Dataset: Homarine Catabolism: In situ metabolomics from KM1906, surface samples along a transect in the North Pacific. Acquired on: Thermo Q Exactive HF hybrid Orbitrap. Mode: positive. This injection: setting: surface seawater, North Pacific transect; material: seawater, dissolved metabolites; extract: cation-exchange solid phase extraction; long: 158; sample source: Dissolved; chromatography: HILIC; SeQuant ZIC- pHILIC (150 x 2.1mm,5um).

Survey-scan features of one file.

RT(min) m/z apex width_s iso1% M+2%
0.11 156.102 8.1e4 6 - -
0.11 354.994 5.8e4 10 - -
0.11 122.061 5.6e4 4 - -
0.13 158.094 6.9e4 8 - -
0.14 156.991 4.6e4 6 - -
0.14 159.102 4.4e4 7 - -
0.14 73.079 3.9e4 6 - -
0.14 114.128 3.6e4 6 - -
0.14 232.937 3.5e4 6 - -
0.14 146.154 3.5e4 17 - -
0.14 78.956 3.3e4 20 - -
0.14 381.385 2.5e4 10 - -
0.16 408.146 8.1e4 6 - -
0.16 192.945 6.5e4 5 - -
0.16 436.178 5.4e4 4 - -
0.16 101.108 4.6e4 8 - -
0.16 382.131 4.6e4 6 - -
0.16 141.111 4.5e4 5 - -
0.16 103.132 4.1e4 5 - -
0.16 142.159 3.9e4 8 - -
0.16 112.089 3.8e4 5 - -
0.16 117.114 3.4e4 5 - -
0.16 95.069 3.2e4 11 - -
0.16 141.984 3.0e4 6 - -
0.16 243.207 2.5e4 6 - -
0.17 108.081 7.9e4 33 - -
0.17 67.042 6.2e4 8 - -
0.17 365.104 5.5e4 6 - -
0.17 708.513 4.2e4 42 - -
0.17 211.108 2.9e4 29 - -
0.19 358.202 6.2e4 63 - -
0.19 208.181 2.9e4 13 - -
0.19 452.296 2.5e4 12 - -
0.21 521.360 7.8e4 14 - -
0.21 312.230 6.2e4 23 - -
0.21 436.343 5.7e4 86 - -
0.21 149.014 3.3e4 13 - -
0.21 105.045 2.9e4 5 - -
0.21 111.989 2.2e4 7 - -
0.22 358.234 2.5e4 46 - -
0.22 273.254 2.4e4 44 - -
0.24 103.095 2.0e4 27 - -
0.24 383.115 1.8e4 14 - -
0.25 131.163 6.9e4 43 - -
0.25 338.057 3.0e4 79 - -
0.25 709.516 2.9e4 27 - -
0.25 208.935 2.2e4 28 - -
0.25 417.051 2.0e4 9 - -
0.27 130.065 3.5e4 27 - -
0.27 186.953 3.0e4 21 - -
0.27 118.090 1.7e4 6 - -
0.29 193.002 3.4e4 21 - -
0.29 127.112 1.9e4 11 - -
0.30 354.099 4.2e4 35 - -
0.30 209.013 1.9e4 9 - -
0.30 227.201 1.8e4 10 - -
0.32 288.113 6.0e4 59 - -
0.32 139.988 5.6e4 33 - -
0.32 188.027 1.9e4 50 - -
0.32 181.015 1.8e4 78 - -
0.32 172.133 1.7e4 60 - -
0.33 216.095 8.1e4 9 - -
0.33 217.089 7.9e4 21 - -
0.33 141.114 7.7e4 14 - -
0.33 123.056 5.4e4 17 - -
0.33 134.097 4.8e4 6 - -
0.33 105.045 4.4e4 103 - -
0.33 319.055 4.4e4 5 - -
0.33 77.039 4.2e4 12 - -
0.33 411.057 3.5e4 138 - -
0.33 142.004 2.7e4 28 - -
0.33 208.191 2.6e4 24 - -
0.33 166.050 2.5e4 11 - -
0.33 170.154 2.4e4 68 - -
0.33 182.027 2.2e4 19 - -
0.33 73.040 2.2e4 21 - -
0.33 108.045 2.0e4 33 - -
0.33 117.066 1.9e4 21 - -
0.33 126.067 1.8e4 17 - -
0.33 416.374 1.7e4 9 - -
0.33 210.029 1.5e4 9 - -
0.35 97.040 8.0e4 10 - -
0.35 96.056 8.0e4 12 - -
0.35 69.046 6.8e4 12 - -
0.35 73.066 5.7e4 29 - -
0.35 85.052 5.7e4 5 - -
0.35 120.056 5.2e4 11 - -
0.35 140.144 5.0e4 34 - -
0.35 164.137 4.6e4 10 - -
0.35 107.061 4.5e4 14 - -
0.35 148.112 4.2e4 16 - -
0.35 159.031 4.1e4 23 - -
0.35 179.064 3.6e4 24 - -
0.35 314.148 3.1e4 33 - -
0.35 150.128 3.1e4 15 - -
0.35 287.121 2.7e4 19 - -
0.35 384.146 2.5e4 10 - -
0.35 208.155 2.2e4 44 - -
0.35 155.107 2.0e4 16 - -
0.35 125.083 1.9e4 24 - -
0.35 213.078 1.6e4 9 - -
0.37 111.067 4.3e4 16 - -
0.37 106.066 4.2e4 10 - -
0.37 84.056 2.9e4 13 - -
0.37 150.092 2.4e4 8 - -
0.37 139.050 1.9e4 37 - -
0.37 154.123 1.7e4 12 - -
0.37 306.182 1.7e4 6 - -
0.37 680.482 1.7e4 7 - -
0.37 482.406 1.6e4 9 - -
0.38 144.081 3.9e4 20 - -
0.38 186.186 3.4e4 24 - -
0.38 158.097 3.0e4 12 - -
0.38 89.060 2.6e4 20 - -
0.38 371.327 2.4e4 15 - -
0.38 173.118 2.1e4 11 - -
0.38 304.249 1.8e4 27 - -
0.38 213.065 1.8e4 79 - -
0.38 124.040 1.6e4 11 - -
0.40 101.080 2.7e4 26 - -
0.40 120.081 2.4e4 33 - -
0.40 191.111 2.1e4 71 - -
0.40 139.076 2.1e4 11 - -
0.41 148.040 2.2e4 30 - -
0.41 382.878 2.2e4 74 - -
0.41 370.139 2.1e4 16 - -
0.41 302.306 1.8e4 75 - -
0.41 138.092 1.6e4 9 - -
0.41 264.160 1.6e4 19 - -
0.43 136.112 2.6e4 21 - -
0.43 288.014 1.7e4 17 - -
0.44 117.103 4.2e4 31 - -
0.44 255.076 3.4e4 54 - -
0.44 537.167 2.2e4 11 - -
0.44 153.077 1.8e4 44 - -
0.44 262.238 1.7e4 10 - -
0.44 401.888 1.7e4 9 - -
0.44 452.296 1.5e4 7 - -
0.46 152.128 2.1e4 28 - -
0.46 88.022 1.5e4 70 - -
0.47 234.134 1.6e4 6 - -
0.49 329.280 3.3e4 79 - -
0.49 159.092 2.4e4 10 - -
0.49 183.030 2.2e4 67 - -
0.49 356.990 1.9e4 72 - -
0.49 278.212 1.8e4 8 - -
0.49 257.071 1.6e4 21 - -
0.49 359.205 1.6e4 25 - -
0.49 142.087 1.5e4 9 - -
0.50 467.120 2.3e4 82 - -
0.50 213.094 1.7e4 31 - -
0.50 367.333 1.6e4 20 - -
0.50 111.081 1.6e4 10 - -
0.50 166.144 1.5e4 5 - -
0.54 91.051 2.6e4 45 - -
0.54 288.254 1.8e4 13 - -
0.54 148.035 1.5e4 45 - -
0.57 342.108 6.8e4 83 - -
0.57 208.170 2.2e4 83 - -
0.57 318.301 1.8e4 55 - -
0.57 394.354 1.8e4 21 - -
0.57 268.155 1.8e4 15 - -
0.57 216.160 1.7e4 9 - -
0.59 104.108 2.1e4 63 - -
0.60 60.045 3.8e4 101 - -
0.60 112.051 2.7e4 44 - -
0.60 166.975 2.3e4 82 - -
0.60 306.182 1.7e4 43 - -
0.62 663.456 1.7e4 12 - -
0.63 184.038 3.1e4 49 - -
0.63 171.186 1.9e4 5 - -
0.65 275.278 1.6e4 11 - -
0.66 227.332 2.0e4 17 - -
0.66 399.395 1.8e4 70 - -
0.68 288.254 2.0e4 52 - -
0.68 227.201 1.7e4 19 - -
0.68 473.113 1.6e4 13 - -
0.70 263.042 1.9e4 36 - -
0.70 196.081 1.9e4 14 - -
0.73 199.144 1.5e4 4 - -
0.75 533.281 2.0e4 23 - -
0.75 360.181 1.9e4 70 - -
0.75 154.087 1.7e4 36 - -
0.75 258.280 1.7e4 31 - -
0.75 126.092 1.6e4 34 - -
0.76 475.298 2.1e4 59 - -
0.78 105.034 1.7e4 46 - -
0.79 100.040 2.0e4 30 - -
0.79 438.380 1.8e4 28 - -
0.79 537.168 1.7e4 11 - -
0.79 284.295 1.5e4 25 - -
0.79 278.212 1.5e4 16 - -
0.81 270.039 1.9e4 70 - -
0.82 212.033 3.5e4 82 - -
0.82 234.134 1.9e4 34 - -
0.86 262.144 2.1e4 70 - -
0.86 413.052 1.8e4 18 - -
0.87 330.265 1.6e4 61 - -
0.87 427.141 1.5e4 10 - -
0.89 399.892 2.1e4 50 - -
